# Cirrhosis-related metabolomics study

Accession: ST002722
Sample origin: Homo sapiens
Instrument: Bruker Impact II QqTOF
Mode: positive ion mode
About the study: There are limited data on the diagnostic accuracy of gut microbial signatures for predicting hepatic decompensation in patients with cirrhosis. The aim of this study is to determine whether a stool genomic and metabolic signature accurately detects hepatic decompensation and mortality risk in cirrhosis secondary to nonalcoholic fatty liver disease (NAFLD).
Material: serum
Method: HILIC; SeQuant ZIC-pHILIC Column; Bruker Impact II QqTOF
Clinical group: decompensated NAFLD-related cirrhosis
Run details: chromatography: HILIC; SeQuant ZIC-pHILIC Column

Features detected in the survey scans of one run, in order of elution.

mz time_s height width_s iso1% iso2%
329.218 1925 6.4e2 14 - -
199.102 1925 5.5e2 10 - -
344.236 1927 5.4e2 25 - -
313.281 1927 5.3e2 13 - -
167.113 1927 4.0e2 12 - -
419.325 1930 6.9e2 14 - -
281.254 1931 5.1e2 7 - -
109.105 1931 4.8e2 13 - -
272.229 1931 4.4e2 9 - -
561.318 1931 4.0e2 7 - -
300.260 1931 6.3e2 31 - -
353.350 1931 5.4e2 23 - -
213.192 1931 4.7e2 9 - -
325.318 1933 1.2e3 100 - -
216.130 1933 4.9e2 16 - -
171.108 1934 8.0e2 18 - -
153.071 1934 6.6e2 41 - -
296.124 1934 5.4e2 14 - -
279.237 1934 4.2e2 10 - -
110.064 1934 4.1e2 14 - -
681.489 1936 1.0e3 9 - -
133.110 1936 5.9e2 17 - -
155.113 1937 6.1e2 20 - -
328.329 1937 4.3e2 6 - -
339.334 1938 8.6e2 66 - -
172.140 1938 7.5e2 58 - -
199.174 1938 3.8e2 5 - -
283.270 1938 1.5e3 124 - -
269.255 1938 1.4e3 65 - -
123.086 1938 5.5e2 9 - -
137.076 1941 7.4e2 14 - -
628.387 1941 6.6e2 34 - -
244.197 1942 6.6e2 24 - -
331.292 1943 1.2e3 24 - -
329.220 1943 5.5e2 7 - -
101.064 1944 4.3e2 9 - -
135.107 1946 8.2e2 49 - -
253.223 1946 4.7e2 22 - -
159.072 1950 5.9e2 16 - -
391.294 1950 5.2e2 19 - -
163.139 1950 5.2e2 5 - -
475.150 1950 4.9e2 8 - -
283.234 1951 8.2e2 24 - -
213.192 1951 5.7e2 21 - -
144.988 1951 5.2e2 11 - -
153.097 1951 5.0e2 9 - -
314.277 1953 8.5e2 128 - -
272.230 1953 6.9e2 11 - -
328.293 1953 6.3e2 27 - -
163.080 1954 4.1e2 5 - -
227.171 1955 7.3e2 19 - -
113.065 1955 7.2e2 35 - -
238.081 1955 4.6e2 11 - -
241.223 1956 7.2e2 85 - -
281.253 1956 7.2e2 27 - -
168.077 1956 7.0e2 13 - -
124.092 1956 6.2e2 40 - -
117.096 1956 6.3e2 5 - -
199.177 1956 4.5e2 7 - -
376.351 1957 5.2e2 22 - -
295.272 1958 5.0e2 24 - -
154.066 1958 4.6e2 9 - -
682.499 1958 4.5e2 9 - -
241.186 1960 8.0e2 54 - -
345.216 1960 5.4e2 16 - -
240.061 1960 5.1e2 6 - -
344.234 1961 7.0e2 13 - -
216.128 1961 5.9e2 13 - -
124.044 1963 6.1e2 45 - -
298.288 1963 5.1e2 4 - -
311.302 1963 1.7e3 95 - -
286.245 1963 7.6e2 96 - -
153.072 1963 7.6e2 8 - -
119.092 1963 5.8e2 12 - -
244.198 1964 7.0e2 14 - -
166.104 1964 4.8e2 5 - -
102.132 1966 7.5e2 41 - -
115.091 1966 5.6e2 37 - -
723.941 1966 3.9e2 8 - -
300.260 1966 7.1e2 13 - -
391.291 1966 6.9e2 16 - -
239.156 1966 6.5e2 32 - -
185.160 1966 6.0e2 6 - -
279.238 1966 5.9e2 7 - -
758.581 1966 4.8e2 19 - -
209.159 1966 4.0e2 5 - -
251.191 1968 5.9e2 9 - -
297.250 1968 1.2e3 23 - -
123.060 1968 9.1e2 117 - -
227.173 1968 6.2e2 13 - -
368.074 1970 7.2e2 72 - -
199.175 1970 7.1e2 23 - -
89.075 1970 5.4e2 10 - -
269.218 1971 1.1e3 113 - -
147.119 1971 7.3e2 21 - -
155.112 1971 5.8e2 10 - -
628.385 1972 8.7e2 65 - -
213.155 1972 7.2e2 74 - -
433.250 1974 1.1e3 100 - -
311.266 1974 7.6e2 65 - -
